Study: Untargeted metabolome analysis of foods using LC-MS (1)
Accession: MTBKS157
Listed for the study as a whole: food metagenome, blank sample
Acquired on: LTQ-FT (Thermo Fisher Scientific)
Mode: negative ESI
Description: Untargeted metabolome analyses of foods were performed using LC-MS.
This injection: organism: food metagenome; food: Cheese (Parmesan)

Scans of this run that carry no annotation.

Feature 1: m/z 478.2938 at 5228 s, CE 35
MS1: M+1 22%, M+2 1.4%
{"peaks": [[281.2501, 1000]]}

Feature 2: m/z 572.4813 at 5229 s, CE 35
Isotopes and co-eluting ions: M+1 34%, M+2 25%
{"peaks": [[555.6564, 68], [553.2133, 136], [541.1866, 266], [536.1829, 955], [534.1523, 1000], [532.1883, 56], [528.5569, 77], [526.6344, 189], [519.2646, 135], [501.3559, 451], [500.1722, 156], [497.5348, 105], [457.5539, 339], [441.2625, 68], [426.6523, 263], [418.7173, 77], [375.8612, 157], [371.4320, 94], [317.3932, 68], [258.2270, 167], [254.2105, 101], [222.1995, 58]]}

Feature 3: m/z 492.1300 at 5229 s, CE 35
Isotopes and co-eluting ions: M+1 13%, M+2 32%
{"peaks": [[457.2245, 13], [456.2412, 1000], [455.3778, 180], [454.2395, 412], [431.4576, 10]]}

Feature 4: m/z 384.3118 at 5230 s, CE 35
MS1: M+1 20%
{"peaks": [[367.2462, 24], [366.4503, 121], [365.4350, 140], [349.0246, 27], [348.2939, 19], [347.2899, 91], [341.1072, 11], [340.2717, 379], [338.4049, 120], [337.1327, 38], [329.3931, 17], [327.2286, 16], [326.1708, 37], [322.3104, 71], [321.2806, 56], [297.3085, 17], [285.1535, 20], [236.0567, 28], [130.0310, 1000]]}

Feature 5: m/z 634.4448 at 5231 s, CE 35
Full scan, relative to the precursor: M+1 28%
{"peaks": [[620.3626, 11], [617.2822, 11], [616.3646, 16], [604.6111, 13], [598.3318, 20], [588.1799, 14], [548.3139, 20], [452.3849, 358], [434.0829, 35], [424.4027, 37], [396.4163, 37], [395.7881, 16], [378.0393, 30], [308.0754, 15], [271.0563, 10], [255.2398, 831], [227.2543, 312], [199.2266, 1000]]}

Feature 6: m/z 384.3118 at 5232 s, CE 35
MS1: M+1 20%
{"peaks": [[367.3740, 13], [366.4286, 64], [348.3098, 19], [342.1380, 11], [341.3097, 15], [340.3413, 330], [337.3296, 15], [322.3384, 19], [321.3232, 33], [317.2212, 13], [281.3236, 153], [255.2475, 19], [242.9769, 20], [130.0207, 1000], [113.0799, 12]]}

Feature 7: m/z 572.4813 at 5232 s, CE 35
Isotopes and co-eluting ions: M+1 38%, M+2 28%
{"peaks": [[557.6942, 56], [555.6030, 154], [554.2387, 169], [548.6235, 134], [536.8356, 151], [536.2126, 1000], [534.0093, 447], [528.0992, 144], [526.2924, 214], [525.3265, 180], [522.5960, 94], [514.1172, 96], [497.9488, 90], [485.3691, 301], [476.1165, 266], [472.2990, 68], [438.7031, 196], [422.2288, 176], [397.4478, 44], [373.7571, 71], [344.9913, 115], [311.1053, 49], [267.9906, 117], [258.9792, 45], [243.1265, 73], [230.1022, 33]]}

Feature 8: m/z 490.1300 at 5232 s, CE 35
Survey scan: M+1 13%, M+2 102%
{"peaks": [[472.1925, 26], [471.4023, 13], [454.1667, 1000], [451.9956, 12], [443.1952, 12]]}

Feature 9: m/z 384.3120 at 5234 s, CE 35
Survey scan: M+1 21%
{"peaks": [[366.3473, 94], [365.3008, 51], [348.4031, 21], [347.3797, 17], [338.3322, 124], [326.0325, 12], [322.3888, 21], [129.9984, 1000]]}

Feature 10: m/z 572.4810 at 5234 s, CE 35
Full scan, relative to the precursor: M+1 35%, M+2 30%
{"peaks": [[554.4294, 1000], [553.6140, 102], [537.3730, 394], [536.4313, 414], [535.6541, 109], [534.3487, 980], [533.6596, 478], [528.4691, 412], [526.2557, 995], [504.2956, 157], [500.1954, 181], [499.3582, 363], [497.9283, 278], [485.4493, 869], [457.2613, 151], [444.3641, 314], [442.5324, 230], [410.3770, 103], [393.6989, 152], [373.9931, 92], [342.1874, 182], [320.1844, 290], [286.2401, 206], [281.6899, 176], [276.1157, 210], [263.0643, 224], [261.0685, 334], [241.0045, 116]]}

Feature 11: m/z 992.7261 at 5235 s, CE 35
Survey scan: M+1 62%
{"peaks": [[974.9458, 156], [970.2739, 611], [957.7628, 176], [946.7844, 508], [946.0791, 1000], [933.1666, 48], [909.9510, 182], [871.3590, 183], [847.6422, 109], [840.5648, 163], [837.3734, 62], [722.4821, 63], [712.0925, 142], [708.2182, 132], [698.7594, 125], [679.5885, 103], [661.5238, 55], [660.1442, 40], [654.1492, 59], [653.3950, 36], [607.4848, 37], [603.1190, 43], [536.4391, 39], [423.7785, 63], [378.8376, 82]]}

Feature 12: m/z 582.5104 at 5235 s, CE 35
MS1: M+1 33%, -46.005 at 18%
{"peaks": [[564.4459, 19], [546.3043, 10], [536.5858, 1000], [530.5120, 12], [521.9868, 15]]}

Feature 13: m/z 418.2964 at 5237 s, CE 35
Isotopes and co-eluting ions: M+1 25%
{"peaks": [[401.0247, 13], [400.3459, 107], [382.2448, 36], [270.1959, 241], [268.2742, 66], [252.2119, 159], [250.2357, 201], [163.9812, 1000], [146.9112, 174]]}

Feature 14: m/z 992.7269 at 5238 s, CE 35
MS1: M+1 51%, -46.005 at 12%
{"peaks": [[974.1395, 291], [948.7178, 171], [946.3361, 928], [921.2086, 172], [894.3561, 237], [860.7615, 358], [858.4357, 455], [837.5780, 1000], [708.1534, 120], [690.1039, 138], [666.7065, 301], [641.8925, 150], [625.1793, 93], [526.4236, 365], [487.1355, 122], [426.3960, 484]]}

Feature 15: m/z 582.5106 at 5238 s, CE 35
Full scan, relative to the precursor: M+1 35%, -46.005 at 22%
{"peaks": [[545.9089, 21], [544.1357, 17], [538.4669, 23], [536.4783, 1000], [528.1842, 13], [522.6113, 19], [498.0430, 10], [486.3091, 13], [416.3307, 16]]}

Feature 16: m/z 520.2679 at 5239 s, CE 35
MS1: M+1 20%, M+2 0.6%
{"peaks": [[503.3995, 12], [484.1360, 36], [482.0717, 15], [446.1623, 12], [433.3381, 1000], [415.3333, 24], [153.0025, 37]]}

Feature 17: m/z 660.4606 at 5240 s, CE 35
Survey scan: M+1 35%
{"peaks": [[643.5987, 10], [625.4412, 10], [623.9960, 16], [592.4260, 45], [588.4963, 16], [585.9012, 11], [478.3456, 78], [457.2706, 10], [450.2464, 19], [424.3302, 38], [396.2778, 46], [378.1486, 15], [281.2522, 1000], [255.2635, 11], [253.2870, 110], [227.1971, 53], [199.1887, 286]]}

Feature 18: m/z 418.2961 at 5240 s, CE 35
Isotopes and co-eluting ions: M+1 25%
{"peaks": [[401.2698, 12], [400.4252, 77], [382.1642, 11], [372.0783, 12], [357.3006, 29], [252.3195, 160], [250.2528, 201], [164.0010, 1000], [146.8992, 143]]}

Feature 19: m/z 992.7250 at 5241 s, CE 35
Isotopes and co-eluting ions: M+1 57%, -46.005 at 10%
{"peaks": [[974.6987, 192], [955.6040, 202], [946.4084, 1000], [945.5930, 102], [902.7848, 282], [882.9683, 82], [832.7632, 63], [801.6759, 224], [788.5592, 123], [765.5212, 229], [760.0469, 197], [719.6812, 360], [658.0848, 115], [538.4222, 37], [511.4911, 150], [409.0867, 47], [398.2532, 152]]}

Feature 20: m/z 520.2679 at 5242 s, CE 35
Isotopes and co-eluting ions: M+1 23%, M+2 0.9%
{"peaks": [[503.4802, 12], [501.4973, 26], [484.2109, 56], [433.2943, 1000], [415.3372, 14], [152.8916, 40]]}

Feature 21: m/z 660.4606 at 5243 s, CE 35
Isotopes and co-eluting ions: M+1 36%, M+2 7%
{"peaks": [[642.3937, 72], [616.5771, 13], [574.3132, 13], [478.2519, 91], [424.2610, 11], [417.4396, 10], [396.2762, 58], [332.3735, 10], [281.3092, 1000], [267.7000, 14], [253.3054, 95], [227.2892, 79], [199.1909, 269]]}

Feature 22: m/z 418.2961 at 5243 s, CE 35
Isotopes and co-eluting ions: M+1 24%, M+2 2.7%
{"peaks": [[402.8978, 12], [400.2554, 59], [382.3094, 13], [381.2357, 17], [357.6909, 24], [292.9759, 11], [270.2231, 282], [268.3054, 30], [250.2139, 220], [164.0471, 1000], [147.0140, 170]]}

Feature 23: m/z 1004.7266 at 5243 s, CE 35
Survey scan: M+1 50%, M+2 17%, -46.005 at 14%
{"peaks": [[968.2222, 1000], [937.1166, 979], [917.8792, 406], [870.3689, 899], [718.7468, 225], [542.4298, 273]]}

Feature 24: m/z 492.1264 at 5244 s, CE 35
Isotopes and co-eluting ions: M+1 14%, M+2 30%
{"peaks": [[473.3482, 11], [456.2939, 1000], [455.4261, 142], [454.2052, 363], [446.3217, 10], [435.1235, 10], [431.4181, 16]]}

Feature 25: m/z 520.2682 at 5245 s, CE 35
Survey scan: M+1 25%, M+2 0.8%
{"peaks": [[501.5114, 16], [484.2208, 53], [482.1912, 22], [433.3345, 1000], [415.2825, 14], [152.9731, 40]]}

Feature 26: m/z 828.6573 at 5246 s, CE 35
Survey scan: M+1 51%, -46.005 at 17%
{"peaks": [[810.6475, 32], [792.5790, 35], [790.6719, 49], [782.6293, 1000], [770.4810, 21], [769.6033, 17], [713.2877, 15], [653.5629, 15], [621.1320, 21], [566.7530, 12], [480.4494, 96], [474.6750, 30], [446.0406, 24], [315.1580, 10]]}

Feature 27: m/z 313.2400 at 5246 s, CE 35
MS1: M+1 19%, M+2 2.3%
{"peaks": [[297.2264, 25], [296.1266, 18], [295.3366, 1000], [294.2399, 15], [293.3481, 213], [283.2959, 81], [275.0864, 33], [269.2643, 122], [267.2744, 144], [259.2993, 12], [252.9886, 65], [251.2606, 127], [249.2435, 118], [241.1938, 43], [233.0771, 24], [200.1777, 32], [199.0717, 30], [197.2334, 92], [185.0885, 37], [183.1464, 15], [171.1056, 193], [169.1156, 80], [155.1041, 62], [141.0304, 33], [126.9818, 25], [125.0966, 42]]}

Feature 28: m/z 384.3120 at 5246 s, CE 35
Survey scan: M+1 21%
{"peaks": [[367.2950, 100], [366.1629, 13], [349.2675, 20], [342.4104, 17], [340.3884, 243], [338.3788, 103], [226.2758, 14], [130.9726, 110], [130.0693, 1000]]}

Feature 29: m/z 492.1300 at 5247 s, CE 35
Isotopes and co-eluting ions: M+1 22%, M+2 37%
{"peaks": [[473.3128, 17], [456.2551, 1000], [455.2487, 183], [454.2512, 378], [202.7717, 12]]}

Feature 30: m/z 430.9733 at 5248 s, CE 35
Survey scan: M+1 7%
{"peaks": [[415.1687, 21], [413.2842, 159], [412.3213, 94], [402.3004, 13], [399.3094, 28], [394.2765, 60], [387.1193, 22], [384.7822, 30], [380.4694, 52], [370.3318, 21], [363.2137, 12], [359.1425, 48], [350.3975, 15], [346.3239, 12], [343.3569, 19], [342.3798, 17], [341.3050, 54], [325.3438, 29], [304.3155, 19], [297.1456, 15], [281.9504, 25], [281.0759, 1000], [231.1709, 58], [230.0708, 37], [218.8426, 66], [186.0721, 11], [169.0174, 781], [139.0189, 14]]}

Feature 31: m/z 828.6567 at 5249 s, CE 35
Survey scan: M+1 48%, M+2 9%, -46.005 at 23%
{"peaks": [[810.6951, 16], [792.2750, 25], [790.5847, 11], [789.8286, 80], [782.6146, 1000], [781.3145, 86], [774.4422, 17], [773.4554, 25], [768.4750, 24], [766.2147, 17], [760.5951, 19], [747.9276, 45], [741.7706, 14], [685.2921, 11], [670.4382, 34], [625.8900, 17], [546.2360, 11], [545.3389, 23], [517.7545, 19], [498.0049, 48], [470.0466, 39], [469.2491, 13], [446.2542, 22], [341.6529, 13]]}

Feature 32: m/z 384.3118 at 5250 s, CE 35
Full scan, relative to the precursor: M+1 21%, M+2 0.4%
{"peaks": [[367.3995, 95], [366.4392, 48], [341.3615, 118], [338.3853, 130], [317.2593, 12], [299.3449, 14], [131.0494, 106], [129.9936, 1000]]}

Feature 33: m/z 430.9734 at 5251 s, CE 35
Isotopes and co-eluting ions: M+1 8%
{"peaks": [[413.4565, 117], [412.0305, 49], [388.4170, 28], [387.2478, 72], [385.4052, 26], [383.4602, 37], [371.4311, 24], [367.3153, 22], [362.9703, 50], [351.2898, 33], [342.2589, 22], [339.8589, 19], [328.3561, 24], [326.4042, 20], [318.3953, 24], [281.0149, 1000], [266.2842, 20], [242.2180, 32], [230.9232, 90], [229.9452, 38], [227.9256, 23], [218.9517, 65], [205.0495, 19], [187.1250, 25], [170.0998, 27], [168.9720, 619], [164.9529, 51], [130.0480, 41]]}

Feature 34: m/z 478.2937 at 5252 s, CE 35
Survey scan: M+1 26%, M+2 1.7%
{"peaks": [[462.1818, 260], [459.5113, 168], [443.3286, 175], [442.1387, 707], [441.2275, 171], [439.8855, 93], [436.0724, 115], [435.2027, 87], [433.9898, 295], [427.2545, 155], [422.1415, 77], [419.4772, 186], [418.7672, 488], [417.3910, 193], [406.8499, 231], [393.3844, 310], [366.2432, 226], [293.1215, 103], [253.2226, 463], [241.8874, 70], [226.1092, 280], [219.9559, 83], [214.0996, 1000], [196.0319, 182], [179.1635, 81], [167.8130, 168], [164.8115, 127], [151.0600, 59]]}

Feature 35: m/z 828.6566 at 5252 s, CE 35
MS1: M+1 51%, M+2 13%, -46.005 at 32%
{"peaks": [[792.5858, 22], [790.7864, 47], [784.8473, 28], [782.5263, 1000], [760.4213, 45], [741.7051, 15], [724.3928, 30], [648.5175, 13], [569.5862, 14], [555.3318, 21], [530.7279, 24], [483.8698, 65], [458.3577, 33], [449.1986, 30], [439.2266, 30]]}

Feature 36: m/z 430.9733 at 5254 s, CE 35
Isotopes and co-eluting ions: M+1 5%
{"peaks": [[415.4909, 34], [413.2584, 316], [412.2754, 156], [411.2046, 42], [402.8687, 44], [400.4553, 65], [399.2084, 88], [394.3806, 41], [393.1164, 30], [386.3164, 55], [385.2183, 26], [384.2492, 44], [370.3366, 84], [363.1516, 53], [359.3801, 79], [352.2629, 29], [343.3368, 27], [342.3110, 96], [341.3786, 52], [328.8089, 30], [283.2776, 43], [281.0206, 1000], [251.1788, 35], [231.0001, 287], [230.0608, 44], [171.9760, 56], [168.8992, 708], [164.9362, 39]]}

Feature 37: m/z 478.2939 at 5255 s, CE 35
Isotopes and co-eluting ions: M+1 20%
{"peaks": [[281.3346, 1000], [196.0331, 10]]}

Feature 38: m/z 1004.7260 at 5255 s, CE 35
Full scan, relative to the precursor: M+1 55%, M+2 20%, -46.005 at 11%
{"peaks": [[989.8346, 961], [986.5575, 975], [974.1602, 749], [972.4763, 1000], [968.5565, 807], [958.3646, 212], [845.4875, 483], [553.1276, 369]]}

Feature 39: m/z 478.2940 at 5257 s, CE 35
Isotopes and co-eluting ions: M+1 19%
{"peaks": [[281.2632, 1000], [214.0662, 11]]}

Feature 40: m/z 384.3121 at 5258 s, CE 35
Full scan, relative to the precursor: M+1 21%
{"peaks": [[366.2999, 69], [365.2025, 35], [342.2684, 11], [340.3879, 472], [338.3455, 143], [322.3625, 35], [305.3707, 10], [130.0592, 1000]]}

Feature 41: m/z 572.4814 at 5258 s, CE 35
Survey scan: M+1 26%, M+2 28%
{"peaks": [[555.5043, 52], [554.2567, 199], [536.3434, 1000], [535.5401, 318], [534.2433, 319], [528.1033, 40], [527.2070, 34], [526.5206, 21], [525.9182, 139], [502.6709, 49], [499.9681, 166], [497.9011, 206], [486.8288, 58], [484.0254, 107], [464.6887, 46], [428.4243, 141], [417.1214, 31], [392.3363, 25], [384.6781, 55], [326.3986, 185], [318.9920, 135], [299.0303, 75], [259.9276, 147], [255.9908, 141], [241.0215, 57]]}

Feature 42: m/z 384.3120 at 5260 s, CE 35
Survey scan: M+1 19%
{"peaks": [[341.1503, 31], [340.3914, 486], [339.7193, 34], [338.3863, 290], [311.0728, 11], [272.2303, 10], [227.0515, 16], [130.0818, 1000]]}

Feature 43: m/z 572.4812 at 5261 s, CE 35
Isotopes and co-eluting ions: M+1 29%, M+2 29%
{"peaks": [[554.8651, 466], [554.0430, 411], [536.6776, 1000], [535.9948, 257], [534.3852, 763], [533.4544, 181], [529.1310, 127], [528.2656, 532], [526.4078, 417], [518.2314, 109], [501.2975, 296], [498.1962, 176], [497.3832, 434], [485.4305, 382], [483.5787, 120], [476.3701, 176], [456.2772, 219], [439.3793, 209], [393.0197, 164], [391.3099, 89], [384.6625, 153], [367.0390, 117], [366.3424, 108], [328.0786, 84], [318.1871, 128], [315.7877, 80], [308.1942, 341], [205.8209, 118]]}

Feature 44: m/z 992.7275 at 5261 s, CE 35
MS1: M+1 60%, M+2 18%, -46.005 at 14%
{"peaks": [[965.4501, 596], [957.0278, 178], [946.8770, 258], [946.2162, 1000], [861.8563, 211], [834.5283, 124], [798.0958, 123], [770.5082, 195], [761.6816, 212], [720.9070, 610], [719.2653, 116], [654.7767, 115], [574.5665, 131], [562.8055, 283], [518.3262, 142]]}

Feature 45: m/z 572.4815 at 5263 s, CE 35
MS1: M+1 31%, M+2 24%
{"peaks": [[555.5571, 117], [536.7662, 117], [536.0978, 1000], [534.3110, 898], [529.4205, 151], [528.1931, 108], [527.5705, 118], [526.4226, 993], [515.1118, 229], [506.6942, 140], [504.2427, 338], [497.9970, 109], [493.7177, 187], [488.1041, 345], [485.4677, 469], [468.4910, 147], [467.4951, 299], [441.2010, 218], [422.1697, 129], [390.1605, 347], [376.2538, 168], [318.9936, 108], [307.3037, 113], [289.9686, 97], [253.1095, 187], [248.1399, 107], [204.8212, 92], [203.0469, 128]]}

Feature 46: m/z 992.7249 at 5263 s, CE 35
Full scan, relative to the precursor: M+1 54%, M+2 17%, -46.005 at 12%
{"peaks": [[974.7300, 66], [955.9519, 149], [948.5227, 74], [946.3770, 1000], [945.4541, 178], [940.5579, 71], [938.2130, 56], [920.7004, 79], [911.1851, 141], [903.6917, 109], [902.4830, 92], [889.7469, 27], [829.4146, 54], [815.7950, 36], [718.3594, 79], [707.0937, 80], [510.9778, 102], [464.2794, 51]]}

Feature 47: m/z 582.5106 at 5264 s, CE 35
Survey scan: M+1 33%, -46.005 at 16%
{"peaks": [[565.4636, 13], [546.1893, 19], [544.3725, 22], [538.6518, 23], [536.5804, 1000], [526.3004, 41], [522.4252, 14], [510.0651, 10], [493.1782, 24], [478.4395, 26]]}

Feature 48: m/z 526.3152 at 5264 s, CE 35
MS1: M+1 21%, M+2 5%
{"peaks": [[509.1565, 10], [490.1064, 26], [466.3625, 1000]]}

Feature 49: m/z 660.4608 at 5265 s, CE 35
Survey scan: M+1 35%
{"peaks": [[642.1829, 10], [623.8102, 13], [614.3079, 16], [529.2589, 18], [478.3474, 104], [460.3179, 16], [424.3901, 31], [396.2672, 84], [281.2592, 1000], [253.2946, 121], [199.2095, 274]]}

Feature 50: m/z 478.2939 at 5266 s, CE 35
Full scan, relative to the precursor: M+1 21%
{"peaks": [[282.2987, 663], [281.2845, 1000], [214.2250, 19], [196.0729, 22]]}

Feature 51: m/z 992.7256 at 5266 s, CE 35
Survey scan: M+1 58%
{"peaks": [[974.5480, 786], [971.7855, 745], [964.6431, 234], [963.6553, 361], [954.4568, 172], [946.7957, 398], [945.9860, 1000], [931.4440, 133], [754.5691, 679], [682.3559, 211], [582.6431, 133], [563.3270, 182]]}
